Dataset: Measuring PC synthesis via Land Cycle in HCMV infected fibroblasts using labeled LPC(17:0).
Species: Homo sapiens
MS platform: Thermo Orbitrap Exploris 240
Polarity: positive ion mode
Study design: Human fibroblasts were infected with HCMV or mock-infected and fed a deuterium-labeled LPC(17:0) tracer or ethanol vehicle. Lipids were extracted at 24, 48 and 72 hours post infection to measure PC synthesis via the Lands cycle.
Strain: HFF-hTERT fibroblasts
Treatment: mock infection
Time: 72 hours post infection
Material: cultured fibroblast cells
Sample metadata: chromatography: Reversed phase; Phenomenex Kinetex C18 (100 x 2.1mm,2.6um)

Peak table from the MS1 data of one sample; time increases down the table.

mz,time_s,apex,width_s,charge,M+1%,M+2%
439.3389,349,8.4e4,11,-,-,-
640.5354,349,7.3e4,4,-,-,-
383.3156,349,4.5e4,3,-,-,-
748.5481,350,3.0e5,7,1,45,-
441.3339,350,1.2e5,6,1,34,-
496.4126,350,8.8e4,6,-,-,-
412.3188,350,4.8e4,10,-,-,-
999.8014,351,9.1e4,3,1,59,-
807.5501,351,8.5e4,9,-,-,-
531.4622,351,5.9e4,18,-,-,-
298.3103,352,5.1e4,7,-,-,-
429.2401,353,3.5e5,12,1,26,-
435.3216,353,3.1e5,8,1,34,-
798.5869,353,2.6e5,5,1,50,-
537.1915,353,1.1e5,11,1,46,-
474.3788,353,7.9e4,21,-,-,-
1169.7141,353,6.3e4,5,-,-,-
722.5321,353,4.6e4,7,-,-,-
696.5530,353,4.6e4,5,-,-,-
464.3733,354,4.0e5,7,1,21,-
490.3890,354,3.3e5,10,1,26,-
261.1484,354,1.4e5,9,-,-,-
783.5740,354,1.4e5,4,1,38,-
536.1652,354,9.0e4,42,1,31,-
491.4570,354,7.9e4,3,-,-,-
509.5039,354,7.3e4,4,-,-,-
833.5660,354,6.3e4,6,1,70,-
436.3427,354,5.9e4,30,-,-,-
445.2867,354,5.8e4,4,-,-,-
736.5483,354,5.5e4,10,-,-,-
422.3263,354,5.2e4,9,-,-,-
259.1902,355,2.6e5,4,-,-,-
266.2841,355,1.5e5,12,-,-,-
430.3890,355,1.2e5,5,-,-,-
476.3944,355,1.2e5,7,-,-,-
438.3344,355,9.8e4,7,-,-,-
720.5168,355,7.2e4,7,-,-,-
425.3235,355,7.0e4,6,-,-,-
423.3232,355,4.9e4,4,-,-,-
552.4833,355,4.8e4,6,-,-,-
367.3182,355,3.1e5,4,1,22,-
401.3413,355,2.1e5,4,-,-,-
345.3362,355,2.0e5,4,-,-,-
458.4203,355,1.7e5,4,-,-,-
427.3391,355,1.1e5,7,-,-,-
814.6028,355,8.8e4,6,-,-,-
241.1798,355,7.0e4,3,-,-,-
522.4282,355,6.7e4,6,-,-,-
540.5348,355,6.1e4,18,-,-,-
506.4777,355,6.0e4,8,-,-,-
819.5581,355,5.3e4,7,-,-,-
504.4618,355,5.2e4,5,-,-,-
443.2898,356,1.5e5,8,-,-,-
571.3966,356,1.1e5,4,-,-,-
414.4305,356,6.1e4,7,-,-,-
411.3236,356,4.5e4,3,-,-,-
795.6660,357,1.2e5,5,1,47,-
546.4879,357,9.1e4,16,-,-,-
760.6074,357,8.4e4,4,1,43,-
762.5637,358,3.9e5,8,1,46,11
1175.7013,358,3.6e5,3,1,62,-
1197.6831,358,9.1e4,3,1,59,-
642.2102,358,8.9e4,5,1,49,-
452.3218,358,6.5e4,8,-,-,-
386.2723,358,5.0e4,21,-,-,-
821.5658,359,5.3e4,7,-,-,-
755.4827,359,4.9e4,4,-,-,-
452.3642,359,4.5e4,15,-,-,-
209.1172,360,3.0e5,92,-,-,-
853.7074,360,1.6e5,5,1,50,-
962.6759,360,1.5e5,6,1,59,-
405.3000,360,6.1e4,14,-,-,-
996.6453,360,5.9e4,3,-,-,-
762.2166,360,4.5e4,33,-,-,-
254.2842,361,3.5e5,10,1,18,-
431.2898,361,2.5e5,10,1,26,41
967.6317,361,1.6e5,5,1,56,-
459.2005,361,1.5e5,6,-,-,-
409.3287,361,1.4e5,5,-,-,-
510.4282,361,1.4e5,6,-,-,-
369.3363,361,9.3e4,3,-,-,-
750.5997,361,8.1e4,4,1,68,-
387.3469,361,7.4e4,3,-,-,-
781.6103,361,6.9e4,11,-,-,-
772.5478,361,6.1e4,14,-,-,-
606.4491,361,5.2e4,9,-,-,-
407.3131,361,4.5e4,7,-,-,-
323.2255,362,1.6e5,5,-,-,-
329.2426,362,1.5e5,5,-,-,-
303.3046,362,1.4e5,4,-,-,-
383.2831,362,1.4e5,4,-,-,-
391.2133,362,1.4e5,6,-,-,-
593.5977,362,1.1e5,4,-,-,-
426.3345,362,9.9e4,5,-,-,-
697.4659,362,9.5e4,3,-,-,-
519.4882,362,9.4e4,3,-,-,-
590.4333,362,7.4e4,16,-,-,-
527.1878,362,7.1e4,8,-,-,-
465.3549,362,6.5e4,20,-,-,-
376.2977,362,6.4e4,7,-,-,-
397.2300,362,4.8e4,6,-,-,-
497.3815,363,1.2e5,10,-,-,-
1177.7130,363,9.7e4,9,-,-,-
523.2992,363,9.7e4,4,-,-,-
621.6288,363,9.2e4,7,-,-,-
1156.7377,363,8.0e4,5,-,-,-
425.4464,363,6.6e4,4,-,-,-
397.4153,363,6.4e4,5,-,-,-
458.3051,363,6.3e4,4,-,-,-
429.3726,363,6.3e4,3,-,-,-
602.5260,363,6.2e4,7,-,-,-
433.2502,363,6.0e4,11,-,-,-
467.2210,363,5.7e4,19,-,-,-
514.3947,363,5.3e4,16,-,-,-
804.5736,363,5.0e4,15,-,-,-
466.2351,363,4.8e4,3,-,-,-
761.5517,363,4.8e4,7,-,-,-
352.3573,363,4.5e4,17,-,-,-
626.2329,363,4.5e4,20,-,-,-
254.2478,363,4.5e4,7,-,-,-
489.3127,364,3.5e5,16,1,43,-
911.7491,364,2.0e5,4,1,43,-
878.7790,364,1.7e5,4,1,56,-
824.5422,364,9.8e4,7,-,-,-
792.5744,364,4.8e4,6,-,-,-
816.5737,364,4.6e4,5,-,-,-
541.4460,364,1.9e5,6,-,-,-
631.4151,364,1.4e5,4,1,36,-
471.2141,364,1.0e5,64,-,-,-
288.9219,364,9.0e4,37,-,-,-
699.2547,364,7.3e4,18,-,-,-
429.0886,364,6.8e4,15,-,-,-
797.6051,364,6.7e4,7,-,-,-
429.1455,364,5.6e4,12,-,-,-
818.5899,364,4.6e4,18,-,-,-
518.4051,364,4.4e4,12,-,-,-
640.5507,365,1.8e5,7,1,49,-
953.7041,365,1.3e5,6,1,63,-
931.7174,365,1.0e5,3,-,-,-
969.7915,365,9.1e4,4,1,51,-
648.4054,365,8.1e4,6,-,-,-
621.3867,365,6.7e4,4,-,-,-
385.3465,365,6.3e4,6,-,-,-
775.5668,365,4.9e4,35,-,-,-
752.5872,365,4.5e4,3,-,-,-
1167.7349,366,3.9e5,3,1,64,-
1189.7165,366,2.1e5,3,1,78,-
585.4835,366,1.7e5,7,1,34,-
615.5384,366,1.6e5,11,1,28,-
490.4099,366,1.1e5,7,1,40,-
760.5477,366,9.3e4,11,-,-,-
338.2842,366,7.4e4,20,-,-,-
673.5275,366,5.6e4,7,-,-,-
776.5792,367,2.3e5,12,1,52,17
764.5428,367,1.2e5,6,1,57,-
791.4801,367,9.5e4,6,1,72,-
719.5690,367,9.0e4,7,-,-,-
781.4982,367,5.3e4,7,-,-,-
746.5691,367,4.9e4,30,1,47,-
1022.6611,367,4.6e4,4,-,-,-
790.5949,368,1.3e5,8,1,44,-
325.2736,368,1.3e5,6,-,-,-
367.3763,368,1.2e5,16,-,-,-
776.5429,368,6.2e4,19,-,-,-
225.1961,368,5.5e4,20,-,-,-
812.5405,368,5.3e4,17,1,51,-
769.4981,369,2.2e5,6,1,47,-
747.5167,369,9.1e4,5,1,60,-
795.6264,369,7.7e4,12,1,48,-
371.1012,369,7.6e4,8,-,-,-
887.6917,369,9.6e4,4,-,-,-
934.6387,370,1.9e5,5,1,61,17
586.4383,370,4.5e4,4,-,-,-
209.1172,371,2.7e5,11,-,-,-
1227.7567,371,1.4e5,4,1,60,-
1249.7388,371,1.2e5,3,1,73,30
532.4360,371,6.2e4,6,-,-,-
547.5197,372,2.8e5,4,1,37,-
1169.7505,372,2.1e5,5,1,68,33
1191.7327,372,1.5e5,3,1,73,-
774.5636,372,8.8e4,17,-,-,-
1213.7162,372,6.0e4,3,-,-,-
523.3395,372,4.4e4,14,-,-,-
441.2975,373,4.3e5,21,1,31,-
850.2499,373,4.1e5,4,1,67,54
838.5580,373,1.9e5,7,1,65,-
843.5135,373,1.7e5,6,1,54,-
508.3689,373,1.4e5,13,-,-,-
679.5978,373,1.3e5,6,1,44,-
268.2998,373,8.9e4,16,-,-,-
865.4953,373,8.2e4,7,1,79,-
757.4984,373,6.2e4,6,1,50,-
226.2529,373,5.1e4,3,-,-,-
506.4203,373,1.4e5,15,1,30,-
445.3055,373,8.6e4,11,-,-,-
676.4908,373,6.6e4,11,1,52,-
750.5639,373,6.4e4,8,-,-,-
802.5951,373,6.0e4,18,-,-,-
711.5697,373,5.8e4,3,-,-,-
524.4440,373,4.6e4,10,-,-,-
341.2685,374,2.1e5,13,1,26,-
843.6656,374,1.1e5,3,-,-,-
790.5586,374,1.0e5,24,1,47,-
795.5138,374,9.3e4,7,1,56,-
1040.6715,374,8.5e4,3,-,-,-
1062.6537,374,7.2e4,4,-,-,-
357.2999,374,6.2e4,4,-,-,-
817.4958,374,4.9e4,7,-,-,-
1181.7509,375,1.2e5,3,1,56,-
1203.7330,375,8.3e4,3,-,-,-
721.5851,376,7.1e4,7,1,45,-
1036.6764,376,5.8e4,4,-,-,-
783.5138,377,4.3e5,7,1,49,13
778.5586,377,2.6e5,6,1,57,13
805.4956,377,1.7e5,6,1,60,-
325.2736,377,1.3e5,11,-,-,-
544.4572,377,7.0e4,14,-,-,-
826.5584,377,6.8e4,6,1,61,-
879.4953,377,5.8e4,5,1,57,-
873.4828,377,5.8e4,5,1,56,-
738.6086,377,5.6e4,5,-,-,-
788.5448,377,4.3e4,7,-,-,-
506.4051,377,4.3e4,14,-,-,-
761.5320,378,1.8e5,6,1,38,-
857.5138,378,1.8e5,6,1,45,-
575.5032,378,1.6e5,9,1,38,-
852.5585,378,1.5e5,7,1,42,-
716.2287,378,1.2e5,6,1,55,-
421.3288,378,8.7e4,4,-,-,-
835.5322,378,8.5e4,6,1,51,-
743.5216,378,7.4e4,7,1,50,-
831.5131,378,5.2e4,12,-,-,-
399.3469,378,5.0e4,8,-,-,-
799.6399,378,8.3e4,3,-,-,-
581.4540,378,5.5e4,7,-,-,-
888.5584,378,5.5e4,11,-,-,-
893.5135,378,4.8e4,7,-,-,-
876.5583,379,8.8e4,7,1,54,-
881.5139,379,7.9e4,7,1,71,-
664.4910,379,5.0e4,12,-,-,-
507.3655,380,4.1e5,14,-,-,-
721.6448,380,2.9e5,9,1,49,-
599.5032,380,9.4e4,7,1,21,-
800.5792,380,6.3e4,12,-,-,-
1104.6178,380,6.2e4,2,-,-,-
504.4258,380,6.0e4,7,-,-,-
588.5100,380,5.8e4,21,-,-,-
471.4045,380,5.1e4,49,-,-,-
453.3938,380,4.5e4,17,-,-,-
503.4136,381,2.7e5,14,1,24,-
766.5590,381,1.1e5,5,1,50,-
1263.7546,381,1.0e5,4,1,73,-
1241.7726,381,8.0e4,3,-,-,-
1090.6663,381,7.9e4,4,-,-,-
1183.7659,381,7.4e4,3,1,78,-
1114.6465,381,6.4e4,3,-,-,-
493.3865,381,4.3e4,15,-,-,-
771.5139,382,2.2e5,6,1,64,11
433.3312,382,1.1e5,16,1,29,-
749.5321,382,1.1e5,5,1,42,-
395.3496,382,1.1e5,7,-,-,-
793.4957,382,1.0e5,5,1,46,-
821.5300,382,7.9e4,6,-,-,-
1205.7484,382,5.0e4,3,-,-,-
697.5251,383,1.6e5,8,1,42,-
563.5032,383,1.3e5,7,1,43,-
864.5584,383,1.2e5,4,1,37,-
845.5140,383,9.8e4,6,1,67,-
869.5139,383,9.2e4,6,1,73,-
534.4517,383,7.4e4,17,1,38,-
847.5322,383,6.5e4,4,-,-,-
816.5744,383,6.4e4,8,1,45,-
714.5063,383,5.1e4,15,1,64,-
891.4956,383,4.4e4,3,-,-,-
788.5791,383,7.5e4,19,1,46,-
840.5580,383,7.3e4,7,1,66,-
867.4953,383,5.6e4,7,-,-,-
823.5319,383,4.9e4,7,1,64,-
804.6105,383,4.3e4,17,-,-,-
902.5739,384,1.9e5,6,1,58,16
907.5294,384,1.3e5,7,1,72,-
625.5188,384,1.1e5,5,1,44,-
809.5297,384,8.4e4,7,1,53,-
929.5105,384,6.7e4,7,1,55,-
362.3393,384,5.0e4,3,-,-,-
804.5745,385,6.7e4,7,1,54,-
885.5480,385,6.3e4,5,-,-,-
695.5378,385,5.6e4,17,-,-,-
421.3652,386,8.5e4,4,-,-,-
455.3134,386,5.8e4,20,-,-,-
578.4988,386,4.4e4,4,-,-,-
792.5743,387,3.4e5,5,1,47,15
339.2893,387,2.9e5,10,1,23,-
775.5476,387,2.0e5,6,1,64,-
819.5114,387,2.0e5,6,1,55,-
887.4981,387,6.3e4,4,-,-,-
437.3602,387,6.0e4,3,-,-,-
757.5371,387,7.6e4,9,-,-,-
704.5142,387,4.7e4,5,-,-,-
1026.6924,388,3.5e5,4,1,73,25
589.5189,388,3.0e5,8,1,47,-
871.5294,388,2.9e5,7,1,56,-
866.5744,388,2.7e5,10,1,61,18
1048.6743,388,2.6e5,4,1,61,-
568.4570,388,1.9e5,5,1,34,-
702.5063,388,1.5e5,16,1,56,-
849.5475,388,1.3e5,8,1,59,-
893.5114,388,1.1e5,7,1,43,-
755.5948,388,5.2e4,9,-,-,-
690.5066,389,2.2e5,12,1,41,-
919.5298,389,8.2e4,4,1,80,-
637.5187,389,5.6e4,4,-,-,-
1243.7882,389,5.1e4,3,-,-,-
707.5368,389,4.5e4,16,-,-,-
738.5639,389,4.3e4,7,-,-,-
862.6238,390,3.3e5,4,1,50,21
209.1171,390,3.0e5,22,-,-,-
884.6065,390,2.1e5,7,1,63,-
723.5407,390,1.6e5,9,1,54,-
914.5738,390,1.4e5,6,1,60,-
801.5522,390,8.8e4,4,1,69,-
683.5377,390,7.3e4,11,-,-,-
678.5064,391,4.3e5,10,1,40,10
917.5111,391,3.8e5,5,1,50,-
895.6052,391,1.8e5,4,1,57,-
900.5606,391,1.5e5,5,1,51,-
985.4981,391,1.2e5,4,1,33,-
640.5872,391,1.1e5,5,1,61,-
240.2686,391,9.3e4,4,-,-,-
618.5502,391,9.0e4,5,-,-,-
445.3677,391,6.9e4,5,-,-,-
974.6680,391,6.6e4,5,1,58,-
876.5601,391,5.7e4,8,-,-,-
503.3561,391,4.3e4,28,-,-,-
924.2685,392,3.0e5,4,1,81,68
463.3783,392,1.4e5,6,1,43,-
807.5114,392,1.4e5,6,1,50,-
806.5537,392,6.1e4,12,1,46,-
520.4207,392,5.4e4,5,-,-,-
634.4804,392,4.4e4,11,-,-,-
785.5295,392,3.6e5,5,1,45,-
780.5743,392,2.2e5,4,1,36,-
763.5475,392,1.5e5,5,1,56,-
327.2892,392,1.1e5,6,-,-,-
699.5407,392,8.2e4,7,1,38,-
1104.6815,392,6.8e4,3,1,57,-
745.5373,392,6.7e4,3,-,-,-
662.4987,392,4.9e4,11,-,-,-
536.5037,392,4.5e4,7,-,-,-
1086.6718,392,4.4e4,3,-,-,-
760.5844,393,8.9e4,18,-,-,-
738.6235,393,8.4e4,5,-,-,-
830.5893,393,7.4e4,4,1,42,-
823.5452,393,7.0e4,7,1,82,-
835.5453,393,5.0e4,6,-,-,-
854.5741,394,3.7e5,4,1,68,13
837.5475,394,2.4e5,5,1,53,-
883.6053,394,1.9e5,4,-,-,-
881.5112,394,1.7e5,6,1,57,-
888.5607,394,1.6e5,5,1,47,-
606.5503,394,1.5e5,5,-,-,-
973.4989,394,1.2e5,4,1,50,-
528.4036,394,1.2e5,12,1,40,-
962.6675,394,1.1e5,3,-,-,-
864.5648,394,1.0e5,19,-,-,-
469.3651,394,1.0e5,4,1,44,-
548.5036,394,9.8e4,3,-,-,-
582.5504,394,8.1e4,5,-,-,-
818.5898,394,7.7e4,7,-,-,-
909.5258,394,5.3e4,4,-,-,-
967.4811,394,4.9e4,3,-,-,-
223.0636,394,4.3e4,29,-,-,-
728.5219,395,3.9e5,16,-,-,-
719.5692,395,2.7e5,7,1,44,-
721.5534,395,2.0e5,16,-,-,-
990.4890,395,7.8e4,3,-,-,-
859.6050,395,6.7e4,5,-,-,-
734.5566,395,6.1e4,11,-,-,-
760.5116,395,6.0e4,16,-,-,-
765.5424,395,5.7e4,15,-,-,-
764.5779,395,4.7e4,8,-,-,-
916.5894,396,2.2e5,4,1,61,-
401.2793,396,1.9e5,7,1,22,-
921.5449,396,1.5e5,4,1,58,-
711.5406,396,1.5e5,8,1,44,-
480.4177,396,6.9e4,6,-,-,-
562.5192,396,6.6e4,3,-,-,-
448.3502,396,4.9e4,18,-,-,-
770.4934,397,1.2e5,18,-,-,-
794.5532,397,4.6e4,8,-,-,-
748.5115,398,2.6e5,19,-,-,-
512.5036,398,1.6e5,10,1,37,-
688.4906,398,1.2e5,12,1,37,-
773.5292,398,7.8e4,3,-,-,-
806.5897,398,6.3e4,5,-,-,-
734.5688,398,5.1e4,8,-,-,-
790.2472,399,1.6e5,4,1,55,-
427.2950,399,1.6e5,7,-,-,-
789.5629,399,6.8e4,5,-,-,-
282.2790,399,6.5e4,13,-,-,-
